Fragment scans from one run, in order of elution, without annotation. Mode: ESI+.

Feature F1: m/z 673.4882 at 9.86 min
335.213:137 336.215:27 339.283:12 391.236:56 392.243:15 533.375:8 559.388:7 670.461:13 671.417:6 671.473:48 673.488:999

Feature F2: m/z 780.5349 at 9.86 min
86.095:47 146.979:391 184.069:999 185.072:41 575.490:161 576.495:60 597.472:324 598.479:131 721.464:328 722.467:147 723.469:37 780.537:525

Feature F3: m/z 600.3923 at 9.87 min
226.947:26 283.259:28 317.203:146 373.224:26 600.391:999

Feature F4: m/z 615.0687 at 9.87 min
255.224:96 275.153:71 283.263:47 613.430:246 615.067:999

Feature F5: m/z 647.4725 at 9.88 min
313.268:49 333.195:92 335.211:134 389.220:73 391.237:69 645.456:999 647.472:927

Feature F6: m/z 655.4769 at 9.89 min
283.255:34 297.235:32 301.207:29 319.218:80 320.226:24 337.264:22 375.240:42 376.246:17 652.452:26 653.422:65 653.465:40 653.664:73 653.757:26 653.908:49 655.477:999

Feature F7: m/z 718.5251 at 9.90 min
109.099:48 184.069:999 239.229:54 255.223:46 265.246:53 282.271:52 308.284:42 313.264:53 574.483:38 577.439:54 577.507:829 578.511:316 579.532:49 692.786:42 693.120:54 715.505:148 716.498:97 716.788:110

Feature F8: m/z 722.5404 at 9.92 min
86.096:29 95.083:14 124.999:15 135.114:21 184.068:356 185.072:22 361.265:16 363.275:24 540.460:17 577.508:29 578.510:138 579.515:31 655.481:41 664.453:16 719.476:15 720.471:14 720.540:23 722.538:999

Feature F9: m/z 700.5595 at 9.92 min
146.977:59 184.070:268 252.263:96 264.262:999 265.267:175 282.272:131 311.289:215 312.289:199 502.487:78 520.498:196 521.503:59 641.400:50 678.446:51 682.541:81 697.489:253 697.638:94 698.489:136 698.642:46

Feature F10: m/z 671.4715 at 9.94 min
311.290:10 333.195:122 334.200:33 335.211:76 336.221:13 339.284:38 340.282:9 389.223:56 390.224:12 391.238:53 392.238:17 559.389:8 648.761:15 649.083:11 649.432:6 669.370:7 669.458:33 671.472:999

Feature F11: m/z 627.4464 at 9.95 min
293.202:36 311.251:30 313.270:22 317.201:111 318.203:44 373.225:96 374.228:33 624.019:103 625.065:20 625.416:36 627.446:999

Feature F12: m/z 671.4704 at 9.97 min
283.258:6 333.197:134 334.197:18 335.210:23 339.283:24 340.290:7 359.209:7 367.243:6 389.219:61 390.223:10 391.237:9 648.753:13 649.088:16 649.425:5 669.454:12 671.471:999

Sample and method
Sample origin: Mus musculus
Instrument: impact
Preparation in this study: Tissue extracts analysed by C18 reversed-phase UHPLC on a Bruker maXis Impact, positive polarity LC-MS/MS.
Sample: method: C18 RP-UHPLC positive maXis Impact; treatment: GBS colonization; material: vagina
Tags: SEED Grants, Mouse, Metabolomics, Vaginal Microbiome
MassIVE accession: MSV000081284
